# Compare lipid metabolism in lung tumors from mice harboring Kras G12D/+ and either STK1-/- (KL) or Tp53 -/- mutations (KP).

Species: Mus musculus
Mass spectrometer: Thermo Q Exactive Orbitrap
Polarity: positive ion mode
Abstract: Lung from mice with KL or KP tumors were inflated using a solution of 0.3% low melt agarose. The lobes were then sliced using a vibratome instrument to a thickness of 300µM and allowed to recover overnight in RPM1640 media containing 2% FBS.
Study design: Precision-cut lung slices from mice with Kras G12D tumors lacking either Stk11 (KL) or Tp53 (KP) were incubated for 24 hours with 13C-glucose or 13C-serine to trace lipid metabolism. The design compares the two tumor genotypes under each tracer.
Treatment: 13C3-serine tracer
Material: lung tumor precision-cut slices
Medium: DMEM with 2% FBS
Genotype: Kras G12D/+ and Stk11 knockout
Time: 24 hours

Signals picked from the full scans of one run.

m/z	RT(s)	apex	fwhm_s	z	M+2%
348.070	89	1.3e6	7	1	-
345.087	90	9.1e5	10	1	-
365.105	90	5.7e5	35	-	-
262.981	91	6.2e5	8	-	-
270.110	95	1.4e6	11	-	-
254.823	97	4.2e6	14	-	-
316.776	97	1.7e6	12	-	-
430.696	98	4.1e6	11	-	-
268.104	98	3.5e6	11	-	-
374.734	98	3.1e6	11	-	-
258.817	98	3.0e6	14	-	-
548.610	98	2.3e6	11	-	-
434.690	98	2.3e6	11	-	-
312.782	98	1.6e6	13	-	-
269.106	98	1.4e6	10	-	-
376.731	98	1.3e6	12	-	-
271.113	98	6.1e5	12	-	-
318.773	98	5.3e5	9	-	-
372.737	98	3.7e6	12	-	-
490.652	98	3.1e6	10	-	-
488.655	98	2.8e6	10	-	-
370.740	98	2.1e6	11	-	-
492.649	98	2.0e6	12	-	-
428.699	98	2.0e6	11	-	-
608.566	98	1.5e6	10	-	-
486.657	98	1.0e6	11	-	-
610.563	98	9.1e5	9	-	-
666.524	98	7.6e5	12	-	-
285.902	98	5.7e5	20	-	-
314.779	99	2.7e6	12	-	-
546.613	99	1.9e6	10	-	-
550.607	99	1.7e6	11	-	-
664.527	99	8.6e5	11	-	-
552.604	99	8.4e5	10	-	-
506.626	99	7.5e5	17	-	-
436.687	99	7.3e5	11	-	-
343.861	99	5.7e5	13	-	-
432.693	99	4.1e6	11	-	-
606.569	99	1.7e6	10	-	-
604.572	99	1.2e6	10	-	-
494.646	99	8.0e5	9	-	-
448.667	99	7.1e5	23	-	-
260.814	99	6.9e5	14	-	-
266.136	99	6.4e5	9	-	-
566.581	99	4.9e5	20	-	-
456.737	100	1.1e6	16	-	-
662.530	100	5.9e5	10	-	-
630.613	100	5.7e5	13	-	-
712.616	100	5.4e5	13	-	-
724.483	100	4.8e5	9	-	-
454.740	100	1.3e6	16	-	-
596.699	100	9.3e5	15	-	-
570.657	100	8.0e5	11	-	-
534.746	100	6.6e5	17	-	-
544.616	100	6.2e5	10	-	-
622.543	100	5.0e5	19	-	-
562.587	100	4.9e5	13	-	-
278.868	101	1.9e6	19	-	-
396.782	101	1.9e6	16	-	-
280.151	101	1.2e6	8	1	-
336.826	101	8.2e5	17	-	-
272.794	101	7.3e5	26	-	-
510.702	101	5.2e5	12	-	-
540.738	101	5.2e5	14	-	-
734.663	101	5.1e5	14	-	-
668.521	101	5.1e5	9	-	-
508.623	101	4.7e5	19	-	-
514.696	101	8.3e5	15	-	-
504.628	101	6.6e5	15	-	-
390.708	101	6.0e5	23	-	-
282.862	101	5.5e5	18	-	-
398.779	102	1.2e6	16	-	-
338.823	102	1.1e6	18	-	-
512.699	102	1.0e6	15	-	-
598.696	102	5.3e5	14	-	-
420.826	102	3.1e6	18	1	48
418.829	102	2.5e6	18	-	-
280.865	102	1.9e6	18	-	-
536.743	102	1.2e6	16	-	-
480.782	102	1.2e6	16	-	-
558.791	102	1.2e6	16	-	-
394.785	102	1.2e6	16	-	-
620.743	102	1.1e6	14	-	-
594.702	102	9.3e5	14	-	-
572.655	102	7.3e5	14	-	-
274.964	102	7.2e5	21	-	-
654.657	102	6.7e5	13	-	-
388.711	102	6.4e5	25	-	-
340.820	102	6.1e5	17	-	-
502.829	103	2.4e6	18	-	-
478.785	103	1.9e6	16	-	-
618.746	103	1.4e6	16	-	-
476.788	103	1.0e6	19	-	-
640.794	103	1.0e6	16	-	-
261.131	103	1.0e6	24	-	-
528.871	103	9.8e5	18	-	-
678.702	103	8.7e5	13	-	-
291.069	103	7.0e5	29	-	-
616.749	103	6.7e5	14	-	-
526.874	103	2.9e6	20	-	-
584.832	103	2.4e6	17	-	-
360.871	103	1.5e6	20	-	-
538.740	103	1.1e6	16	-	-
644.788	103	1.1e6	16	-	-
702.746	103	9.7e5	15	-	-
564.584	103	6.5e5	17	-	-
652.660	103	5.6e5	12	-	-
549.925	103	5.0e5	20	-	-
468.915	104	4.4e6	22	-	-
442.874	104	4.2e6	20	-	-
302.912	104	1.8e6	21	-	-
748.838	104	1.3e6	16	-	-
700.749	104	1.2e6	13	-	-
722.797	104	1.1e6	14	-	-
271.964	104	7.5e5	22	-	-
452.743	104	7.1e5	14	-	-
736.660	104	6.7e5	13	-	-
558.950	104	6.0e5	23	-	-
270.797	104	5.6e5	23	-	-
394.944	104	5.6e5	19	-	-
384.915	104	4.3e6	21	1	65
326.957	104	3.2e6	24	-	-
524.877	104	2.9e6	19	-	-
608.877	104	2.4e6	18	1	-
642.791	104	1.6e6	16	-	-
338.050	104	1.4e6	31	-	-
446.868	104	1.3e6	20	-	-
562.785	104	1.3e6	15	-	-
304.909	104	1.2e6	22	-	-
746.841	104	1.1e6	17	-	-
676.705	104	9.4e5	15	-	-
446.670	104	7.7e5	19	-	-
436.800	104	7.0e5	19	-	-
737.975	104	6.7e5	22	-	-
680.699	104	5.5e5	12	-	-
388.909	104	4.7e5	18	-	-
560.788	105	1.8e6	17	-	-
664.838	105	1.5e6	17	-	-
668.832	105	8.9e5	17	-	-
698.752	105	6.1e5	16	-	-
576.762	105	5.3e5	15	-	-
500.832	105	2.0e6	17	-	-
666.835	105	1.8e6	17	-	-
362.868	105	1.5e6	19	-	-
504.826	105	1.2e6	17	-	-
328.954	105	9.7e5	24	-	-
542.848	105	7.1e5	16	-	-
622.854	105	6.6e5	14	-	-
631.928	105	5.2e5	20	-	-
444.871	106	4.0e6	20	1	-
632.921	106	2.2e6	21	1	-
582.835	106	1.8e6	16	-	-
724.794	106	1.5e6	14	1	70
586.829	106	1.2e6	15	-	-
692.876	106	5.9e5	17	-	-
624.851	106	5.7e5	16	-	-
364.865	106	5.2e5	18	-	-
299.009	106	3.0e6	27	1	-
550.918	106	2.9e6	21	-	-
738.968	106	9.7e5	24	-	-
333.991	106	7.2e5	23	-	-
712.927	107	2.7e6	18	-	-
606.880	107	2.4e6	18	-	-
476.947	107	7.1e5	24	-	-
540.851	107	6.4e5	17	-	-
492.960	108	4.0e6	24	-	-
688.883	108	1.9e6	18	1	110
548.921	108	4.8e6	21	-	-
736.972	108	3.1e6	24	-	-
714.924	108	1.7e6	19	-	-
610.873	108	8.0e5	18	-	-
400.889	108	7.9e5	21	-	-
646.898	108	6.9e5	18	-	-
402.886	108	5.8e5	22	-	-
262.925	109	2.2e6	21	-	-
424.934	109	1.9e6	22	-	-
482.892	109	1.2e6	20	-	-
484.889	109	1.0e6	20	-	-
470.912	109	7.0e5	20	-	-
600.806	109	6.1e5	16	-	-
545.018	109	5.5e5	29	-	-
682.809	109	5.1e5	15	-	-
704.857	109	5.1e5	13	-	-
658.765	109	4.8e5	16	-	-
706.854	109	4.8e5	14	-	-
630.924	109	3.7e6	20	-	-
254.983	109	2.2e6	38	-	-
435.008	109	6.9e5	29	-	-
670.943	109	6.4e5	21	-	-
467.921	109	6.3e5	20	-	-
728.901	109	5.4e5	18	-	-
336.985	109	4.9e5	37	-	-
552.915	109	4.8e5	20	-	-
648.895	109	4.7e5	16	-	-
654.969	110	4.8e6	25	-	-
508.934	110	6.7e5	20	-	-
426.931	110	6.3e5	22	-	-
434.803	110	6.0e5	15	-	-
656.965	110	1.6e6	23	-	-
271.002	110	1.1e6	35	-	-
458.848	110	8.8e5	20	-	-
564.895	110	8.0e5	18	-	-
518.803	110	5.7e5	18	-	-
276.902	110	5.3e5	17	-	-
418.988	111	1.5e6	34	1	-
517.012	111	7.2e5	29	-	-
284.009	111	5.4e5	23	-	-
537.194	111	1.7e6	19	1	-
491.966	111	1.4e6	25	-	-
588.940	111	1.0e6	21	-	-
655.972	111	8.2e5	21	-	-
298.024	112	6.4e5	23	-	-
340.047	112	4.7e5	27	-	-
340.071	112	1.1e6	26	-	-
419.152	112	7.2e5	17	-	-
566.892	112	5.3e5	18	-	-
664.997	112	4.7e5	29	-	-
298.064	113	1.6e6	21	-	-
460.845	113	8.8e5	19	-	-
342.931	113	5.2e5	24	-	-
302.074	113	2.5e6	18	1	-
526.101	113	1.5e6	15	-	-
392.105	113	9.8e5	18	-	-
506.937	114	1.6e6	22	-	-
463.015	114	5.4e5	27	-	-
516.011	114	3.3e6	31	-	-
290.086	114	9.3e5	26	-	-
582.994	114	8.8e5	30	-	-
270.956	114	4.8e5	24	-	-
448.978	115	3.8e6	28	-	-
530.981	115	2.8e6	24	1	-
297.069	115	2.1e6	21	-	-
326.056	115	1.6e6	26	-	-
608.104	115	5.2e5	14	-	-
500.991	115	1.5e6	36	-	-
352.004	115	1.4e6	31	1	-
444.098	116	1.5e6	16	-	-
378.069	116	1.5e6	18	1	-
286.970	116	7.8e5	27	-	-
612.984	117	1.2e6	24	-	-
680.016	117	9.1e5	29	-	-
384.077	117	8.3e5	16	-	-
303.120	117	5.2e5	25	-	-
694.987	119	5.9e5	23	-	-
448.143	119	5.2e5	19	-	-
366.975	120	2.6e6	27	1	-
295.115	120	9.0e5	31	-	-
299.089	120	8.3e5	26	-	-
314.063	120	6.1e5	26	-	-
292.959	121	1.5e6	30	-	-
311.089	121	9.7e5	30	-	-
448.999	121	8.3e5	31	-	-
514.924	121	4.7e5	28	-	-
390.994	122	9.5e5	30	-	-
283.115	122	6.4e5	31	-	-
308.991	122	5.6e5	35	-	-
613.005	122	9.1e5	27	-	-
374.962	122	5.0e5	30	-	-
298.089	123	1.7e6	27	-	-
538.969	123	7.3e5	30	-	-
620.971	123	5.3e5	27	-	-
277.105	124	4.8e5	34	-	-
472.997	125	5.2e5	30	-	-
267.120	126	7.5e5	39	-	-
357.131	126	7.2e5	32	-	-
531.002	127	1.4e6	29	1	-
341.157	127	6.3e5	37	-	-
313.104	127	6.0e5	28	-	-
456.965	128	7.4e5	33	-	-
295.094	128	4.7e5	26	-	-
279.120	130	6.2e5	34	-	-
312.105	135	1.1e6	29	1	-
327.178	145	6.1e5	31	-	-
508.991	146	5.0e5	59	-	-
355.172	151	5.4e5	46	-	-
269.134	152	4.9e5	53	-	-
268.131	154	1.7e6	28	-	-
252.157	155	4.5e6	30	-	-
426.988	155	4.7e5	70	-	-
274.139	156	1.2e6	28	-	-
253.160	157	6.6e5	31	-	-
344.984	160	1.2e6	82	-	-
262.982	162	7.9e5	116	-	-
297.131	166	5.4e5	75	-	-
356.144	170	4.7e5	43	-	-
264.158	230	6.7e5	35	1	-
334.186	231	6.5e5	54	1	-
370.160	232	1.4e6	23	-	-
282.146	237	2.3e6	24	1	-
288.154	238	3.5e6	20	1	1
303.239	238	8.0e5	27	-	-
531.338	238	6.1e5	15	1	5
509.356	240	3.0e6	17	1	4
268.226	240	5.2e5	20	-	-
336.202	257	8.0e5	17	-	-
265.189	259	1.3e6	7	1	-
302.255	259	5.7e5	7	1	-
450.151	260	1.2e6	10	1	-
299.162	260	8.6e5	8	1	-
335.222	261	6.3e5	8	1	-
375.214	262	9.9e5	7	1	-
317.211	262	6.3e5	7	1	-
384.177	263	1.8e6	10	1	-
318.191	264	8.5e5	14	-	-
280.188	267	2.5e6	6	1	-
258.207	267	6.4e5	7	1	-
411.322	270	1.0e6	7	1	-
451.314	271	6.4e5	7	1	-
268.188	273	4.5e6	8	1	-
471.343	273	6.3e5	6	1	-
464.167	275	2.9e6	6	1	4
315.264	277	4.8e5	6	1	-
399.199	278	5.3e5	13	1	-
425.337	279	3.7e6	6	1	3
465.330	279	1.9e6	5	1	3
502.396	279	6.1e5	5	1	-
485.359	281	9.7e5	6	1	-
270.206	281	5.1e5	6	1	-
294.204	282	5.3e6	5	1	-
254.211	282	5.3e6	5	1	1
272.222	282	2.5e6	5	1	-
339.228	284	5.1e5	6	1	-
378.212	285	2.1e6	6	1	-
479.346	287	4.9e6	5	1	4
516.412	287	1.4e6	4	1	-
319.270	288	7.3e5	8	1	-
317.172	288	5.6e5	6	1	-
362.217	289	1.8e6	13	1	-
271.227	289	1.2e6	14	1	-
298.178	289	1.1e6	7	-	-
341.232	292	5.8e5	7	1	-
329.175	292	4.9e5	5	1	-
452.249	293	6.6e5	7	1	-
343.259	293	6.4e5	6	1	-
441.332	294	6.7e5	6	1	-
463.314	294	5.4e5	5	1	-
530.428	295	1.9e6	5	1	4
287.244	295	1.0e6	99	1	-
353.243	295	9.6e5	6	1	-
250.178	296	2.1e6	7	1	-
295.227	296	9.0e5	15	-	-
343.188	298	4.8e6	5	1	-
516.209	298	3.2e6	8	1	8
365.170	298	6.0e5	5	1	-
279.193	299	4.8e5	7	-	-
301.141	299	4.7e5	5	1	-
311.269	301	1.3e6	5	1	-
449.149	301	8.3e5	5	1	-
466.176	301	6.9e5	5	1	-
455.348	303	1.3e6	7	1	-
477.330	303	1.1e6	5	1	-
387.180	303	1.1e6	5	1	-
467.384	304	7.0e5	5	1	-
383.168	304	1.1e6	5	1	-
315.264	304	5.1e5	7	-	-
616.463	304	4.9e5	16	-	-
386.290	304	4.7e5	7	1	-
266.173	305	7.2e5	5	1	-
586.416	308	5.4e5	16	-	-
310.235	309	1.3e6	6	1	-
382.295	312	9.3e5	15	1	-
469.364	312	1.6e6	5	1	5
491.345	312	1.3e6	5	1	5
481.400	312	9.0e5	5	1	-
347.267	313	9.9e5	4	1	-
263.201	313	9.4e5	6	1	-
384.333	313	8.4e5	5	1	-
313.237	313	1.4e6	7	1	-
674.505	313	6.3e5	10	1	-
327.008	314	1.8e6	21	1	97
331.002	314	5.8e5	21	-	-
400.306	315	2.0e6	7	1	-
258.206	315	1.1e6	5	1	-
422.288	315	1.1e6	8	1	-
280.188	316	7.1e5	5	1	-
425.374	316	8.4e5	5	1	-
256.227	317	9.3e5	8	1	-
644.458	318	7.5e5	9	1	6
322.205	321	9.7e5	5	1	-
437.374	322	5.7e5	9	1	-
337.105	323	6.5e5	6	1	-
732.547	324	4.7e5	8	1	-
271.227	325	1.0e6	21	-	-
285.242	325	1.0e6	22	1	-
406.293	325	4.8e5	31	1	-
439.353	326	7.3e5	6	1	-
433.331	328	2.0e6	5	1	4
702.500	329	7.8e5	7	1	-
431.316	332	5.6e5	5	1	-
453.369	334	9.6e5	6	1	-
734.526	335	7.5e5	5	1	10
344.280	335	1.0e6	4	1	-
423.289	335	7.3e5	5	1	-
319.224	336	1.0e6	4	1	-
413.337	336	8.6e5	5	1	-
690.499	336	1.3e6	5	1	10
353.136	336	8.2e5	5	1	-
446.241	336	5.9e5	4	1	-
387.193	337	4.3e6	5	1	2
326.199	337	4.2e6	5	1	6
